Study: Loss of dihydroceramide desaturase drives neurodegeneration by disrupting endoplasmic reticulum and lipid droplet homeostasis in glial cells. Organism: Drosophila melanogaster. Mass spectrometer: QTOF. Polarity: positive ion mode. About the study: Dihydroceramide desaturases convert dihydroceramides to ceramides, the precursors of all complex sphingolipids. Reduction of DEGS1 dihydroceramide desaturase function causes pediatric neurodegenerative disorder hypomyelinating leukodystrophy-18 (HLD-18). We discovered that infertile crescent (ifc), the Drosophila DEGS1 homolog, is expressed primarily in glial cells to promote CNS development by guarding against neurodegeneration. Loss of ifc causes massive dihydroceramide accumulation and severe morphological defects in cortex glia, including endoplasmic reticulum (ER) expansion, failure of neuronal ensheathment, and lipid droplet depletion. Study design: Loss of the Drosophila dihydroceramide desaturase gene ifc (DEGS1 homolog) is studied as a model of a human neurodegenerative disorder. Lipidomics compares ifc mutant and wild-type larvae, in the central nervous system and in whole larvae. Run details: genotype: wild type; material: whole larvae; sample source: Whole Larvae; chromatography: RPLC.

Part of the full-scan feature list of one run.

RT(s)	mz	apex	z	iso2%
778	226.952	1.6e3	-	-
780	546.090	3.5e3	-	-
781	545.756	3.6e3	-	-
781	546.425	2.0e3	-	-
782	811.622	1.5e3	-	-
783	811.120	4.7e3	-	-
784	508.456	1.4e3	-	-
785	470.420	7.0e3	1	-
785	571.541	4.4e3	1	-
785	729.224	3.0e3	1	69
786	492.403	1.0e4	1	-
786	508.377	2.5e3	1	-
786	557.525	2.4e3	1	-
786	528.473	1.6e3	-	-
787	608.429	8.7e3	1	10
787	630.411	1.7e3	1	-
788	288.919	1.5e3	-	-
790	688.492	2.9e3	-	-
790	476.408	2.1e3	1	-
790	879.498	2.2e3	1	-
791	874.543	3.5e3	1	-
791	146.165	3.1e3	-	-
791	857.517	1.8e3	1	-
791	52.005	1.6e3	-	-
792	597.488	1.8e3	-	-
792	689.494	1.5e3	-	-
793	955.569	8.1e3	1	31
793	939.595	4.0e3	1	24
793	934.640	6.2e3	1	26
793	664.492	4.9e3	1	-
794	825.449	2.3e3	-	-
795	803.467	6.1e3	-	-
795	441.298	6.0e3	-	-
795	781.486	5.1e3	-	-
795	798.512	4.1e3	1	-
796	565.772	1.9e3	3	-
796	565.103	3.1e3	3	-
797	714.506	4.0e3	-	-
797	642.437	3.0e3	1	-
797	804.473	2.7e3	-	-
797	712.514	1.6e3	1	-
797	760.513	2.9e3	1	-
797	726.522	2.0e3	-	-
797	571.469	1.8e3	1	-
798	684.462	1.7e3	-	-
800	782.493	4.6e3	1	17
800	760.559	2.0e3	1	-
800	714.447	5.7e3	1	22
800	766.461	3.1e3	1	-
800	896.418	1.7e3	1	-
801	740.463	4.4e3	1	17
801	734.544	2.7e3	1	-
801	783.451	2.3e3	1	-
801	834.447	1.7e3	1	-
802	792.476	2.1e3	1	-
802	874.436	1.7e3	-	-
802	778.538	3.2e3	1	-
805	707.470	1.5e3	-	-
806	585.119	1.5e3	3	-
806	584.784	3.4e3	-	-
806	442.302	2.2e3	-	-
806	715.509	1.8e3	-	-
807	706.465	3.2e3	-	-
807	457.271	2.3e3	-	-
807	477.361	2.2e3	-	-
808	664.491	9.8e3	1	-
808	230.248	1.4e3	-	-
808	867.657	1.0e4	2	-
809	690.506	6.6e3	-	-
809	584.452	3.2e3	-	-
809	520.436	4.1e3	-	-
809	1027.428	2.0e3	1	-
809	149.023	1.8e3	-	-
810	419.316	7.5e3	-	-
810	851.465	5.5e3	1	17
810	845.453	1.8e3	1	-
810	506.420	3.1e3	-	-
810	919.452	1.5e3	-	-
811	463.353	1.6e3	-	-
812	740.521	7.9e3	1	15
812	762.505	1.5e3	-	-
813	860.463	2.9e3	1	-
813	706.517	1.4e3	-	-
813	656.426	2.8e3	1	-
814	760.560	7.9e3	1	15
814	831.608	2.1e3	1	-
814	782.448	2.0e3	1	47
814	792.476	4.8e3	1	15
814	809.468	3.0e3	1	-
814	724.991	2.2e3	-	-
814	922.433	2.0e3	-	-
815	420.320	2.8e3	-	-
815	900.452	2.4e3	1	28
816	809.502	1.5e3	-	-
817	897.682	3.7e3	1	-
818	478.387	1.4e3	-	-
819	896.679	6.1e3	2	-
819	603.797	2.1e3	3	-
820	139.123	2.7e3	-	-
820	754.462	2.1e3	1	-
820	732.481	6.9e3	1	-
820	898.183	1.6e3	-	-
821	803.467	1.4e3	-	-
822	186.222	1.8e3	-	-
822	64.005	1.5e3	-	-
823	521.456	9.9e3	1	9
823	710.496	4.8e3	1	-
823	715.452	3.3e3	1	-
823	693.469	1.8e3	-	-
823	85.051	2.9e3	-	-
823	227.206	1.5e3	-	-
824	477.364	1.6e3	-	-
825	712.489	4.5e3	1	-
825	509.324	1.6e3	-	-
826	152.107	1.7e3	-	-
826	88.087	3.2e3	-	-
827	493.422	1.7e3	-	-
828	493.349	2.3e3	-	-
828	682.442	1.5e3	1	-
828	660.460	6.5e3	1	12
828	736.492	1.5e3	1	-
829	656.426	5.7e3	1	10
829	678.408	1.9e3	1	-
829	623.145	1.9e3	3	-
830	925.699	3.9e3	2	-
830	488.395	2.7e3	-	-
830	595.411	3.0e3	1	-
830	1053.443	2.0e3	-	-
830	934.638	2.0e3	1	-
830	283.227	1.4e3	-	-
831	498.415	4.3e3	-	-
831	1075.424	1.6e3	-	-
831	877.481	7.2e3	1	17
831	786.576	4.0e3	-	-
831	945.467	1.4e3	1	-
832	766.536	3.7e3	1	19
832	871.469	2.5e3	1	28
832	499.418	1.4e3	-	-
833	787.580	2.4e3	1	-
835	766.478	5.9e3	1	22
836	818.491	2.6e3	1	-
836	835.481	1.7e3	1	-
836	741.467	7.7e3	1	14
836	886.479	1.7e3	1	-
836	820.606	1.6e3	1	-
837	631.481	9.5e3	1	11
837	763.450	2.7e3	1	-
837	719.486	3.7e3	1	19
838	653.462	2.7e3	1	-
841	780.478	3.5e3	1	17
841	682.442	2.6e3	1	-
841	642.494	1.6e3	3	-
841	642.210	1.5e3	1	44
841	954.720	2.2e3	2	-
843	792.493	6.4e3	1	25
843	912.494	1.9e3	1	-
843	834.477	1.9e3	-	-
843	463.370	1.4e3	-	-
843	861.496	2.1e3	1	-
843	952.482	1.8e3	1	-
844	738.505	6.7e3	1	13
844	812.591	3.3e3	1	25
844	498.415	4.0e3	1	-
844	801.552	2.9e3	1	20
845	844.507	3.5e3	1	-
845	519.345	1.1e4	1	-
845	822.482	4.5e3	1	24
845	974.463	1.5e3	1	-
847	691.510	4.5e3	-	-
848	502.422	2.0e3	-	-
848	164.922	1.5e3	-	-
848	118.123	2.0e3	-	-
848	81.913	1.5e3	-	-
849	690.507	1.1e4	-	-
849	612.163	3.2e3	-	-
849	613.163	2.1e3	1	-
849	983.743	1.6e3	2	-
850	462.431	1.6e3	-	-
850	355.242	1.6e3	-	-
851	648.460	2.1e3	-	-
855	131.112	3.2e3	-	-
856	767.483	9.4e3	1	16
856	491.371	2.4e3	-	-
856	846.623	1.9e3	1	-
856	123.091	1.9e3	-	-
856	708.459	3.5e3	1	-
856	789.465	3.3e3	1	-
856	716.464	2.5e3	-	-
857	745.501	5.3e3	1	15
857	736.559	1.5e3	1	-
857	730.439	1.5e3	-	-
858	681.516	2.3e3	-	-
859	859.533	1.1e4	1	18
859	903.497	3.9e3	1	20
859	131.163	2.7e3	-	-
859	512.503	1.9e3	-	-
861	545.361	7.9e3	1	16
861	524.431	4.5e3	-	-
861	113.081	2.4e3	-	-
861	519.345	4.7e3	-	-
861	498.415	2.5e3	1	-
862	503.371	7.8e3	1	13
862	692.507	3.2e3	1	-
862	525.434	1.7e3	-	-
863	870.522	1.9e3	-	-
863	123.090	1.8e3	-	-
864	797.941	3.5e3	2	-
864	101.115	1.9e3	-	-
865	838.606	1.6e3	1	-
865	818.509	4.5e3	1	-
865	517.387	1.6e3	-	-
866	479.371	1.0e4	1	7
866	764.522	5.0e3	1	15
866	495.345	3.8e3	1	-
866	765.022	2.0e3	2	-
867	806.493	2.3e3	-	-
867	828.471	1.7e3	1	-
867	946.433	1.7e3	1	-
867	784.464	7.5e3	-	-
867	439.378	2.5e3	-	-
867	475.419	1.5e3	-	-
868	796.498	3.1e3	-	-
868	846.454	2.4e3	-	-
868	734.477	8.6e3	1	-
868	748.558	2.5e3	-	-
868	734.994	2.1e3	-	-
869	474.415	5.1e3	-	-
869	257.211	2.4e3	-	-
869	1120.751	1.6e3	2	-
869	1112.757	3.3e3	2	-
869	772.499	2.7e3	-	-
869	724.503	1.6e3	-	-
869	371.739	1.5e3	-	-
870	729.515	8.5e3	-	-
870	1419.022	5.3e3	2	-
870	1416.005	4.0e3	1	38
870	1101.259	3.1e3	2	-
870	1437.990	2.6e3	1	46
870	1102.762	2.2e3	-	-
870	757.488	1.9e3	1	-
870	1146.250	1.8e3	1	-
870	1430.521	1.1e4	1	12
870	717.018	3.1e3	-	-
870	723.497	3.0e3	2	-
870	1434.503	2.3e3	2	-
870	1498.005	1.7e3	2	-
870	791.484	1.5e3	2	-
871	184.073	6.9e3	-	-
871	1067.270	4.8e3	2	-
871	903.471	3.4e3	-	-
871	1445.498	1.7e3	2	-
871	1107.244	1.6e3	2	-
871	1075.255	1.5e3	2	-
871	1112.256	3.0e3	-	-
871	1068.775	2.7e3	-	-
871	824.472	2.4e3	-	-
871	1109.748	2.0e3	2	-
871	1177.233	1.8e3	2	-
871	746.496	1.5e3	-	-
871	749.561	1.5e3	-	-
871	749.503	1.5e3	-	-
872	762.528	5.9e3	-	-
872	573.488	4.3e3	1	-
872	767.482	1.9e3	-	-
872	773.500	1.5e3	-	-
872	788.474	2.8e3	1	-
872	825.476	2.7e3	2	-
872	674.476	2.7e3	1	-
872	1146.750	2.2e3	1	-
872	1108.246	1.8e3	-	-
872	757.992	1.6e3	-	-
872	913.439	1.5e3	1	-
873	902.467	6.9e3	-	-
873	856.462	1.6e3	-	-
873	784.465	8.4e3	1	44
873	924.449	4.6e3	1	25
873	745.489	4.2e3	-	-
873	756.542	2.0e3	1	-
873	908.469	1.9e3	1	-
874	878.454	1.7e3	1	-
874	811.481	1.1e4	1	-
874	862.479	8.1e3	1	-
874	524.431	6.8e3	1	17
874	833.624	4.6e3	1	22
874	914.494	2.3e3	1	-
874	827.456	2.1e3	-	-
874	283.227	1.9e3	-	-
874	930.468	1.8e3	1	-
874	771.517	1.8e3	-	-
874	840.482	1.6e3	-	-
874	103.955	1.5e3	-	-
875	788.543	7.0e3	1	15
875	599.503	2.8e3	-	-
876	529.387	1.1e4	1	8
876	793.499	2.5e3	-	-
876	85.051	1.9e3	-	-
876	118.123	1.8e3	-	-
876	545.360	6.2e3	1	15
876	220.935	2.0e3	-	-
876	803.243	1.8e3	1	62
876	146.165	1.6e3	-	-
876	946.432	1.6e3	-	-
876	201.103	1.6e3	-	-
876	512.503	1.5e3	-	-
877	113.081	1.6e3	-	-
877	517.386	3.6e3	1	-
877	239.225	3.1e3	-	-
877	533.361	2.6e3	-	-
877	160.181	2.0e3	-	-
877	520.436	1.7e3	1	-
877	317.241	1.7e3	-	-
877	425.215	1.6e3	-	-
877	225.209	1.4e3	-	-
878	153.139	3.0e3	-	-
878	441.298	2.3e3	1	-
878	242.918	1.6e3	-	-
878	198.953	1.5e3	-	-
879	655.478	4.7e3	1	-
879	568.458	1.7e3	1	51
879	739.513	7.5e3	2	-
879	853.472	2.3e3	-	-
879	940.504	2.1e3	-	-
879	860.643	2.1e3	-	-
879	57.070	2.0e3	-	-
879	813.486	1.5e3	-	-
880	837.496	8.9e3	1	-
880	810.480	7.9e3	-	-
880	888.494	6.7e3	1	15
880	1104.279	3.6e3	2	-
880	1456.034	2.8e3	1	77
880	836.481	2.4e3	-	-
880	872.471	2.2e3	1	-
880	956.481	1.6e3	-	-
880	934.485	1.6e3	-	-
880	950.465	4.0e3	1	-
880	729.023	2.0e3	-	-
880	761.010	1.7e3	-	-
880	882.478	1.6e3	-	-
880	866.498	1.5e3	-	-
881	928.483	6.6e3	-	-
881	814.489	2.8e3	-	-
881	1458.546	2.1e3	2	-
881	1217.259	1.7e3	-	-
881	1140.784	5.1e3	-	-
881	1126.275	1.6e3	-	-
882	1434.051	6.7e3	1	35
882	732.397	3.4e3	-	-
882	1151.279	2.9e3	-	-
882	1484.557	2.1e3	-	-
882	1142.287	1.9e3	-	-
882	776.018	1.7e3	-	-
882	1119.292	4.5e3	-	-
882	1148.772	2.4e3	-	-
882	1511.532	1.7e3	1	102
882	1525.038	1.7e3	-	-
882	1206.268	1.4e3	-	-
883	1473.058	8.4e3	-	-
883	1115.280	2.1e3	-	-
883	1513.031	1.5e3	2	-
883	1471.053	9.8e3	2	-
883	636.460	6.3e3	1	-
883	749.512	4.9e3	2	-
883	125.000	2.2e3	-	-
883	1540.040	1.7e3	-	-
883	1490.539	1.5e3	-	-
884	1106.292	6.8e3	2	-
884	1114.277	2.2e3	2	-
884	1479.543	1.8e3	2	-
884	184.073	8.9e3	-	-
884	1473.559	4.6e3	-	-
884	743.033	3.9e3	-	-
884	1474.061	2.3e3	-	-
884	1125.775	2.2e3	-	-
884	1512.031	1.9e3	-	-
884	1521.532	1.5e3	2	-
885	1149.275	2.1e3	-	-
885	799.515	1.6e3	-	-
885	1205.767	1.6e3	-	-
885	1491.034	1.5e3	-	-
885	1485.059	4.8e3	1	-
885	1141.285	4.7e3	-	-
885	1141.786	3.0e3	-	-
885	1152.282	2.6e3	-	-
885	775.517	1.7e3	1	-
886	831.498	6.0e3	1	-
886	1140.282	3.5e3	-	-
886	384.747	2.1e3	-	-
886	1533.030	1.7e3	2	-
886	717.525	2.9e3	-	-
886	1168.266	1.7e3	2	-
887	1118.791	1.1e4	1	-
887	1148.271	2.1e3	-	-
887	714.505	1.8e3	-	-
887	1550.035	1.8e3	1	-
888	1151.781	4.1e3	-	-
888	366.373	2.2e3	-	-
888	1167.765	1.5e3	-	-
888	1226.806	1.4e3	-	-
888	851.492	2.5e3	2	-
888	761.498	2.3e3	-	-
